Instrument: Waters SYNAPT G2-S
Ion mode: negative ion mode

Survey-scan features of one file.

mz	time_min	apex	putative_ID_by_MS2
207.139	7.14	2.1e3
343.176	7.14	2.0e3
301.166	7.19	1.6e4
253.145	7.19	1.1e4
323.148	7.19	5.2e3
444.274	7.19	4.4e3
577.261	7.19	4.4e3
275.127	7.19	3.4e3
159.103	7.19	1.9e3
471.242	7.25	8.4e4
369.174	7.25	8.1e4
448.306	7.25	4.7e4
510.253	7.25	2.1e4
185.119	7.25	2.7e3
347.171	7.25	2.2e3
517.299	7.25	2.1e3
446.291	7.33	9.4e4
514.278	7.33	1.5e4
567.317	7.33	7.2e3
499.291	7.33	5.4e3
421.226	7.33	5.1e3
183.103	7.33	4.5e3
224.062	7.33	4.1e3
467.265	7.33	3.8e3
386.128	7.39	6.3e4
489.270	7.39	4.0e4
359.171	7.39	6.2e3
255.160	7.39	3.9e3
315.182	7.39	2.8e3
395.170	7.39	2.7e3
445.244	7.39	2.5e3
427.159	7.39	2.2e3
611.378	7.39	1.9e3
407.280	7.47	5.0e4
395.207	7.47	1.9e4
477.261	7.47	7.8e3
243.160	7.47	7.1e3
453.212	7.47	7.0e3
441.212	7.47	3.3e3
269.176	7.47	2.6e3
265.145	7.47	2.4e3
227.129	7.47	1.8e3
512.268	7.53	1.3e5
535.253	7.53	5.2e3
463.194	7.53	2.6e3
327.181	7.53	2.5e3
495.259	7.53	2.2e3
453.176	7.61	7.5e3
277.144	7.61	4.7e3
373.187	7.61	3.3e3
361.223	7.61	2.5e3
381.228	7.61	2.0e3
491.285	7.67	3.5e3
393.192	7.67	3.0e3
398.227	7.67	2.5e3
223.134	7.72	9.7e4
257.176	7.72	3.8e3
325.184	7.80	1.6e4	C18H29O3S-
493.280	7.80	1.8e3
397.223	7.86	1.2e4
293.179	7.86	6.9e3
465.210	7.86	1.9e3
288.619	7.94	4.4e3
455.246	8.27	4.5e3
343.249	8.27	1.8e3
315.254	8.33	2.0e3
265.148	8.60	2.5e3
297.243	8.79	1.8e3
299.259	9.12	1.7e4
367.246	9.12	2.7e3
311.201	9.26	1.6e4
339.200	9.26	1.1e4
116.929	9.53	2.1e4
307.195	9.53	2.4e3
194.906	9.53	2.2e3
117.929	9.59	2.6e3
337.205	9.73	2.1e3
274.885	9.81	2.4e3
238.836	9.81	1.9e3
200.859	9.95	2.1e3
355.158	10.14	1.5e4
100.934	10.28	7.3e3
265.148	10.34	2.1e4
144.923	10.42	4.6e3
297.153	10.47	5.5e3
383.189	10.75	1.2e4
311.168	12.81	1.7e4	C17H27O3S-
309.174	12.87	3.1e3
134.895	13.14	3.7e3
248.960	13.28	2.9e4
112.986	13.28	2.6e4
180.973	13.28	9.8e3
264.934	13.28	5.8e3
788.765	13.28	3.9e3
636.818	13.28	3.5e3
416.882	13.28	3.4e3
568.830	13.28	3.0e3
348.895	13.28	2.8e3
500.843	13.28	2.6e3
190.929	13.42	5.5e3
102.934	13.42	3.1e3
134.866	13.47	3.2e3
132.868	13.47	2.5e3
231.932	13.47	1.8e3
116.929	13.55	4.0e4
117.929	13.55	4.0e3
164.927	13.55	2.3e3
145.931	13.75	1.6e4
235.926	13.75	8.6e3
101.941	13.75	6.0e3
262.858	13.75	2.0e3
239.903	13.80	9.6e3
352.853	13.80	5.9e3
195.913	13.80	4.3e3
420.840	13.80	3.7e3
151.923	13.80	3.5e3
243.880	13.80	1.8e3
356.830	13.88	2.7e3
207.931	13.88	2.3e3
424.817	13.88	1.8e3
